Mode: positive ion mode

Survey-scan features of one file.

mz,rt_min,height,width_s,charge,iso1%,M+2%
452.403,17.24,1.5e2,23,-,-,-
506.449,17.24,1.5e2,5,-,-,-
559.470,17.24,1.5e2,20,-,-,-
435.365,17.24,1.4e2,40,-,-,-
465.405,17.24,1.4e2,7,-,-,-
527.435,17.24,1.3e2,4,-,-,-
558.477,17.24,1.3e2,25,-,-,-
589.534,17.24,1.3e2,4,-,-,-
519.452,17.24,1.3e2,4,-,-,-
471.363,17.24,1.2e2,4,-,-,-
273.165,17.24,1.1e2,6,-,-,-
583.593,17.24,8.3e1,6,-,-,-
744.583,17.24,7.8e1,9,-,-,-
611.619,17.24,7.5e1,9,-,-,-
667.573,17.24,7.5e1,3,-,-,-
497.480,17.24,6.4e1,6,-,-,-
406.324,17.24,6.2e1,5,-,-,-
146.981,17.24,6.0e1,21,-,-,-
430.329,17.24,4.9e1,4,-,-,-
639.670,17.24,4.8e1,7,-,-,-
554.555,17.25,1.5e2,37,-,-,-
424.363,17.25,1.5e2,14,-,-,-
657.555,17.25,1.1e2,11,-,-,-
408.349,17.25,1.0e2,7,-,-,-
555.451,17.25,1.0e2,9,-,-,-
460.364,17.25,9.4e1,7,-,-,-
490.426,17.25,9.2e1,16,-,-,-
146.984,17.25,6.1e1,7,-,-,-
663.662,17.25,5.8e1,5,-,-,-
612.628,17.25,5.8e1,8,-,-,-
751.519,17.25,5.4e1,6,-,-,-
349.288,17.25,4.9e1,15,-,-,-
720.730,17.25,4.5e1,4,-,-,-
432.349,17.25,4.5e1,3,-,-,-
557.452,17.26,1.5e2,13,-,-,-
605.575,17.26,1.2e2,7,-,-,-
698.598,17.26,1.1e2,11,-,-,-
493.442,17.26,1.0e2,5,-,-,-
497.392,17.26,9.0e1,7,-,-,-
416.312,17.26,7.0e1,4,-,-,-
596.607,17.27,1.6e2,9,-,-,-
584.493,17.27,1.4e2,8,-,-,-
595.593,17.27,1.2e2,28,-,-,-
660.636,17.27,1.2e2,12,-,-,-
637.641,17.27,7.1e1,11,-,-,-
444.342,17.27,5.5e1,4,-,-,-
547.469,17.28,1.6e2,4,-,-,-
644.601,17.28,1.4e2,12,-,-,-
421.347,17.28,1.2e2,19,-,-,-
581.578,17.28,1.2e2,21,-,-,-
523.492,17.28,1.1e2,4,-,-,-
716.558,17.28,6.9e1,9,-,-,-
637.528,17.28,6.5e1,5,-,-,-
625.635,17.28,5.8e1,4,-,-,-
667.665,17.28,4.4e1,3,-,-,-
565.533,17.28,1.6e2,6,-,-,-
652.670,17.28,1.1e2,8,-,-,-
658.622,17.28,1.1e2,7,-,-,-
448.372,17.28,9.8e1,7,-,-,-
102.090,17.28,9.0e1,36,-,-,-
653.551,17.28,8.5e1,6,-,-,-
619.452,17.28,7.8e1,7,-,-,-
583.602,17.28,7.1e1,11,-,-,-
481.345,17.28,6.4e1,4,-,-,-
484.494,17.28,5.6e1,6,-,-,-
336.291,17.28,4.5e1,6,-,-,-
506.444,17.29,1.6e2,4,-,-,-
405.318,17.29,1.4e2,24,-,-,-
549.501,17.29,1.4e2,7,-,-,-
335.277,17.29,1.3e2,52,-,-,-
664.661,17.29,1.2e2,18,-,-,-
504.432,17.29,1.1e2,3,-,-,-
661.505,17.29,7.1e1,4,-,-,-
555.565,17.29,6.5e1,6,-,-,-
679.678,17.29,5.9e1,6,-,-,-
692.568,17.29,4.7e1,4,-,-,-
510.490,17.30,1.6e2,13,-,-,-
658.514,17.30,1.5e2,7,1,51,-
519.447,17.30,1.4e2,4,-,-,-
480.428,17.30,1.4e2,6,-,-,-
399.321,17.30,1.0e2,7,-,-,-
490.414,17.30,1.0e2,7,-,-,-
635.626,17.30,8.9e1,4,-,-,-
553.437,17.30,6.7e1,9,-,-,-
708.697,17.30,4.4e1,5,-,-,-
415.299,17.31,1.3e2,9,1,39,-
579.557,17.31,1.2e2,7,-,-,-
493.432,17.31,1.2e2,5,-,-,-
515.424,17.31,1.2e2,8,-,-,-
597.620,17.31,6.1e1,4,-,-,-
536.169,17.31,5.5e1,11,-,-,-
368.307,17.31,5.0e1,4,-,-,-
521.476,17.32,1.3e2,4,-,-,-
479.422,17.32,1.2e2,13,-,-,-
408.353,17.32,9.8e1,7,-,-,-
671.559,17.32,9.4e1,5,-,-,-
409.346,17.32,8.0e1,4,-,-,-
749.553,17.32,5.8e1,4,-,-,-
786.634,17.32,5.0e1,3,-,-,-
598.630,17.32,4.2e1,3,-,-,-
469.390,17.33,1.5e2,5,-,-,-
492.435,17.33,1.3e2,8,-,-,-
616.579,17.33,1.2e2,7,-,-,-
627.531,17.33,1.2e2,28,-,-,-
501.401,17.33,1.0e2,6,-,-,-
680.480,17.33,9.7e1,7,-,-,-
688.667,17.33,7.5e1,6,-,-,-
367.313,17.33,6.6e1,13,-,-,-
788.613,17.33,5.7e1,13,-,-,-
377.302,17.33,5.3e1,4,-,-,-
706.715,17.33,4.9e1,3,-,-,-
528.548,17.33,4.4e1,4,-,-,-
507.445,17.34,1.5e2,7,-,-,-
424.367,17.34,1.4e2,14,-,-,-
621.602,17.34,1.3e2,10,-,-,-
583.466,17.34,9.9e1,3,-,-,-
747.540,17.34,9.2e1,5,-,-,-
729.614,17.34,6.6e1,3,-,-,-
645.618,17.34,6.4e1,6,-,-,-
677.677,17.34,5.5e1,4,-,-,-
392.300,17.34,5.1e1,2,-,-,-
322.292,17.34,4.8e1,9,-,-,-
602.559,17.34,1.4e2,4,-,-,-
471.371,17.34,1.1e2,12,-,-,-
466.423,17.34,1.1e2,5,-,-,-
688.558,17.34,1.0e2,5,-,-,-
685.441,17.34,8.5e1,5,-,-,-
525.514,17.34,7.4e1,4,-,-,-
661.497,17.34,7.2e1,5,-,-,-
427.384,17.34,6.7e1,4,-,-,-
472.369,17.34,6.5e1,7,-,-,-
748.554,17.34,5.8e1,6,-,-,-
402.295,17.34,5.2e1,11,-,-,-
577.526,17.35,1.5e2,6,-,-,-
603.547,17.35,1.2e2,5,-,-,-
511.501,17.35,7.5e1,3,-,-,-
692.681,17.35,7.2e1,4,-,-,-
565.455,17.35,6.6e1,3,-,-,-
584.604,17.35,6.5e1,3,-,-,-
678.584,17.35,5.5e1,5,-,-,-
418.325,17.35,5.1e1,9,-,-,-
575.423,17.36,8.1e1,4,-,-,-
760.593,17.36,5.0e1,3,-,-,-
513.422,17.37,1.3e2,8,-,-,-
589.530,17.37,1.3e2,3,-,-,-
491.420,17.37,1.3e2,2,-,-,-
598.518,17.37,1.3e2,10,-,-,-
609.603,17.37,1.1e2,9,-,-,-
746.572,17.37,9.7e1,12,-,-,-
623.622,17.37,8.9e1,12,-,-,-
486.394,17.37,8.3e1,8,-,-,-
533.369,17.37,8.1e1,8,-,-,-
661.639,17.37,5.8e1,3,-,-,-
368.303,17.37,5.5e1,5,-,-,-
643.558,17.38,1.1e2,6,-,-,-
397.340,17.38,1.0e2,15,-,-,-
639.534,17.38,9.9e1,4,-,-,-
596.488,17.38,9.0e1,13,-,-,-
595.471,17.38,8.6e1,3,-,-,-
658.635,17.38,7.7e1,9,-,-,-
514.422,17.38,7.4e1,6,-,-,-
754.652,17.38,6.6e1,6,-,-,-
624.510,17.38,6.5e1,7,-,-,-
733.559,17.38,5.9e1,4,-,-,-
607.588,17.39,1.3e2,9,-,-,-
543.448,17.39,1.2e2,9,-,-,-
698.611,17.39,1.2e2,14,-,-,-
495.451,17.39,1.0e2,7,-,-,-
729.632,17.39,6.6e1,3,-,-,-
612.175,17.39,6.5e1,11,-,-,-
949.747,17.39,6.2e1,6,-,-,-
597.627,17.39,6.1e1,4,-,-,-
556.454,17.39,1.6e2,6,-,-,-
660.636,17.39,1.3e2,13,-,-,-
641.546,17.39,1.0e2,3,-,-,-
422.359,17.39,8.5e1,8,-,-,-
948.722,17.39,8.1e1,5,-,-,-
772.243,17.39,6.6e1,14,-,-,-
413.374,17.39,6.4e1,8,-,-,-
610.184,17.39,6.2e1,8,-,-,-
354.289,17.39,5.7e1,20,-,-,-
653.665,17.39,5.2e1,10,-,-,-
444.342,17.39,5.0e1,5,-,-,-
432.345,17.39,4.8e1,7,-,-,-
533.474,17.40,1.1e2,12,-,-,-
761.225,17.40,6.9e1,16,-,-,-
358.264,17.40,4.4e1,4,-,-,-
565.538,17.41,1.5e2,5,-,-,-
904.697,17.41,1.2e2,6,1,68,-
518.457,17.41,1.2e2,13,-,-,-
490.421,17.41,1.1e2,20,-,-,-
597.500,17.41,1.1e2,9,-,-,-
483.380,17.41,1.1e2,4,-,-,-
540.445,17.41,9.6e1,7,-,-,-
489.335,17.41,9.3e1,6,-,-,-
672.535,17.41,8.9e1,5,-,-,-
394.340,17.41,8.8e1,19,-,-,-
682.602,17.41,8.3e1,5,-,-,-
909.680,17.41,8.3e1,6,-,-,-
747.564,17.41,7.7e1,9,-,-,-
438.384,17.42,1.5e2,16,-,-,-
610.619,17.42,1.5e2,9,1,44,-
521.470,17.42,1.4e2,6,-,-,-
532.473,17.42,1.2e2,5,-,-,-
712.623,17.42,1.1e2,12,-,-,-
488.398,17.42,1.1e2,33,-,-,-
525.420,17.42,9.8e1,5,-,-,-
625.518,17.42,9.5e1,8,-,-,-
637.647,17.42,7.4e1,5,-,-,-
666.690,17.42,7.4e1,10,-,-,-
322.296,17.42,4.6e1,5,-,-,-
662.647,17.43,1.4e2,14,-,-,-
612.527,17.43,1.4e2,6,-,-,-
638.648,17.43,1.4e2,11,-,-,-
417.313,17.43,1.3e2,25,-,-,-
527.432,17.43,1.3e2,10,-,-,-
491.427,17.43,1.3e2,8,-,-,-
464.405,17.43,1.3e2,16,-,-,-
467.417,17.43,1.2e2,10,-,-,-
616.473,17.43,1.1e2,5,-,-,-
635.614,17.43,1.0e2,5,-,-,-
865.635,17.43,8.7e1,6,1,64,-
678.676,17.43,7.9e1,3,-,-,-
690.686,17.43,7.7e1,8,-,-,-
554.441,17.43,7.0e1,3,-,-,-
664.489,17.43,6.3e1,4,-,-,-
773.244,17.43,5.9e1,8,-,-,-
597.617,17.43,5.8e1,6,-,-,-
480.436,17.44,1.4e2,9,-,-,-
491.418,17.44,1.2e2,6,-,-,-
545.469,17.44,1.2e2,7,-,-,-
655.560,17.44,1.0e2,10,-,-,-
726.632,17.44,9.9e1,12,-,-,-
516.436,17.44,9.8e1,4,-,-,-
498.498,17.44,9.1e1,6,-,-,-
436.377,17.44,8.6e1,14,-,-,-
625.641,17.44,6.1e1,8,-,-,-
648.638,17.44,1.6e2,9,-,-,-
494.445,17.44,1.4e2,6,-,-,-
658.512,17.44,1.4e2,11,-,-,-
555.453,17.44,9.8e1,7,-,-,-
381.320,17.44,8.8e1,11,-,-,-
821.606,17.44,8.3e1,6,-,-,-
472.381,17.44,6.9e1,8,-,-,-
660.503,17.44,6.2e1,6,-,-,-
432.336,17.44,5.2e1,4,-,-,-
760.223,17.45,1.5e2,14,-,-,-
465.404,17.45,1.4e2,12,-,-,-
497.403,17.45,8.8e1,4,-,-,-
677.659,17.45,7.6e1,7,-,-,-
418.326,17.45,5.3e1,6,-,-,-
530.445,17.46,1.3e2,18,-,-,-
409.349,17.46,1.2e2,11,-,-,-
450.392,17.46,1.1e2,7,-,-,-
553.544,17.46,1.1e2,6,-,-,-
647.611,17.46,9.4e1,8,-,-,-
678.685,17.46,8.8e1,3,-,-,-
502.411,17.46,8.0e1,7,-,-,-
663.642,17.46,7.7e1,4,-,-,-
675.641,17.46,7.6e1,4,-,-,-
554.448,17.46,7.1e1,5,-,-,-
406.328,17.46,6.5e1,10,-,-,-
755.633,17.46,5.6e1,8,-,-,-
699.595,17.47,1.4e2,38,-,-,-
658.622,17.47,1.1e2,6,-,-,-
693.497,17.47,9.3e1,6,-,-,-
486.385,17.47,8.9e1,3,-,-,-
740.640,17.47,8.2e1,5,-,-,-
609.485,17.47,7.5e1,3,-,-,-
718.700,17.47,6.2e1,6,-,-,-
631.488,17.47,5.2e1,5,-,-,-
521.464,17.48,1.5e2,10,-,-,-
777.564,17.48,1.3e2,4,-,-,-
577.540,17.48,1.2e2,4,-,-,-
692.686,17.48,9.0e1,3,-,-,-
380.321,17.48,8.9e1,4,-,-,-
631.587,17.48,8.5e1,13,-,-,-
788.625,17.48,6.3e1,4,-,-,-
775.591,17.48,5.1e1,5,-,-,-
624.632,17.49,1.6e2,11,-,-,-
487.388,17.49,1.5e2,5,-,-,-
517.419,17.49,1.4e2,7,-,-,-
610.629,17.49,1.2e2,4,-,-,-
676.662,17.49,1.2e2,18,-,-,-
703.549,17.49,1.1e2,5,-,-,-
481.436,17.49,1.0e2,27,-,-,-
408.352,17.49,9.7e1,3,-,-,-
688.667,17.49,8.0e1,4,-,-,-
697.611,17.49,7.4e1,7,-,-,-
619.450,17.49,6.8e1,8,-,-,-
555.556,17.49,6.7e1,5,-,-,-
481.352,17.49,5.9e1,5,-,-,-
322.292,17.49,4.5e1,7,-,-,-
452.399,17.50,1.5e2,17,-,-,-
568.580,17.50,1.2e2,4,-,-,-
425.374,17.50,1.0e2,5,-,-,-
712.610,17.50,9.4e1,7,-,-,-
653.531,17.50,7.4e1,4,-,-,-
747.580,17.50,7.3e1,4,-,-,-
402.290,17.50,6.1e1,8,-,-,-
484.487,17.50,5.7e1,7,-,-,-
367.318,17.50,5.6e1,4,-,-,-
598.621,17.50,5.4e1,2,-,-,-
593.576,17.50,1.2e2,5,-,-,-
613.524,17.50,1.1e2,4,-,-,-
733.556,17.50,1.1e2,6,-,-,-
476.404,17.50,1.0e2,17,-,-,-
633.609,17.50,1.0e2,7,-,-,-
541.449,17.50,1.0e2,4,-,-,-
514.430,17.50,8.7e1,4,-,-,-
516.438,17.50,8.5e1,6,-,-,-
457.358,17.50,8.3e1,8,-,-,-
702.685,17.50,7.0e1,4,-,-,-
651.663,17.50,6.8e1,7,-,-,-
749.532,17.50,6.4e1,2,-,-,-
430.327,17.50,6.0e1,4,-,-,-
368.301,17.50,5.0e1,4,-,-,-
681.557,17.50,4.9e1,5,-,-,-
699.223,17.51,1.6e2,9,-,-,-
698.596,17.51,1.5e2,11,-,-,-
510.497,17.51,1.4e2,3,-,-,-
607.593,17.51,1.3e2,12,-,-,-
397.345,17.51,1.1e2,9,-,-,-
652.668,17.51,1.0e2,10,-,-,-
569.469,17.51,1.0e2,4,-,-,-
595.481,17.51,7.8e1,7,-,-,-
710.613,17.51,7.7e1,5,-,-,-
644.496,17.51,7.3e1,13,-,-,-
786.642,17.51,7.0e1,4,-,-,-
426.385,17.51,6.7e1,5,-,-,-
369.315,17.51,5.3e1,8,-,-,-
588.536,17.52,1.5e2,7,-,-,-
532.462,17.52,1.5e2,7,-,-,-
605.562,17.52,1.5e2,4,-,-,-
630.586,17.52,1.4e2,19,-,-,-
526.528,17.52,1.2e2,6,-,-,-
700.221,17.52,1.2e2,10,-,-,-
742.622,17.52,1.2e2,5,-,-,-
533.471,17.52,1.1e2,8,-,-,-
689.533,17.52,1.1e2,8,-,-,-
611.518,17.52,9.6e1,6,-,-,-
512.523,17.52,8.2e1,5,-,-,-
583.597,17.52,7.1e1,8,-,-,-
611.634,17.52,5.4e1,5,-,-,-
477.413,17.53,1.5e2,5,-,-,-
650.650,17.53,1.4e2,16,-,-,-
532.474,17.53,1.2e2,6,-,-,-
661.493,17.54,7.9e1,5,-,-,-
565.446,17.54,7.7e1,3,-,-,-
669.582,17.54,7.2e1,7,-,-,-
675.650,17.54,7.1e1,5,-,-,-
434.368,17.54,6.2e1,9,-,-,-
656.566,17.55,1.5e2,9,-,-,-
527.424,17.55,1.4e2,8,-,-,-
676.664,17.55,1.2e2,13,-,-,-
579.561,17.55,1.1e2,4,-,-,-
643.547,17.55,1.1e2,5,-,-,-
645.501,17.55,1.0e2,3,-,-,-
474.380,17.55,9.3e1,4,-,-,-
525.423,17.55,9.2e1,4,-,-,-
651.646,17.55,8.9e1,4,-,-,-
744.589,17.55,6.5e1,3,-,-,-
291.251,17.55,5.4e1,18,-,-,-
646.486,17.55,5.3e1,6,-,-,-
442.428,17.55,4.8e1,6,-,-,-
352.304,17.55,4.2e1,9,-,-,-
616.575,17.55,1.4e2,3,-,-,-
505.439,17.55,1.3e2,9,-,-,-
559.479,17.55,1.2e2,6,-,-,-
702.542,17.55,1.2e2,7,-,-,-
581.575,17.55,1.1e2,5,-,-,-
432.340,17.55,5.3e1,10,-,-,-
755.649,17.55,4.4e1,4,-,-,-
565.533,17.56,1.5e2,3,-,-,-
642.564,17.56,1.5e2,17,-,-,-
612.528,17.56,1.3e2,12,-,-,-
462.392,17.56,9.7e1,6,-,-,-
516.427,17.56,8.9e1,3,-,-,-
609.504,17.56,7.2e1,6,-,-,-
663.644,17.56,6.5e1,3,-,-,-
354.282,17.56,5.5e1,5,-,-,-
493.428,17.57,1.2e2,5,-,-,-
631.579,17.57,1.1e2,6,-,-,-
393.314,17.57,9.9e1,5,-,-,-
742.639,17.57,8.4e1,4,-,-,-
667.562,17.57,7.5e1,4,-,-,-
422.359,17.57,7.2e1,6,-,-,-
368.306,17.57,5.7e1,4,-,-,-
652.539,17.57,5.7e1,4,-,-,-
560.498,17.58,1.5e2,6,-,-,-
664.663,17.58,1.1e2,15,-,-,-
596.615,17.58,1.0e2,4,-,-,-
482.830,17.58,7.5e1,16,-,-,-
472.375,17.58,6.1e1,4,-,-,-
498.497,17.59,7.4e1,3,-,-,-
651.533,17.59,5.9e1,4,-,-,-
740.654,17.59,5.6e1,5,-,-,-
716.553,17.59,5.2e1,5,-,-,-
715.571,17.59,4.9e1,5,-,-,-
529.425,17.60,1.6e2,6,-,-,-
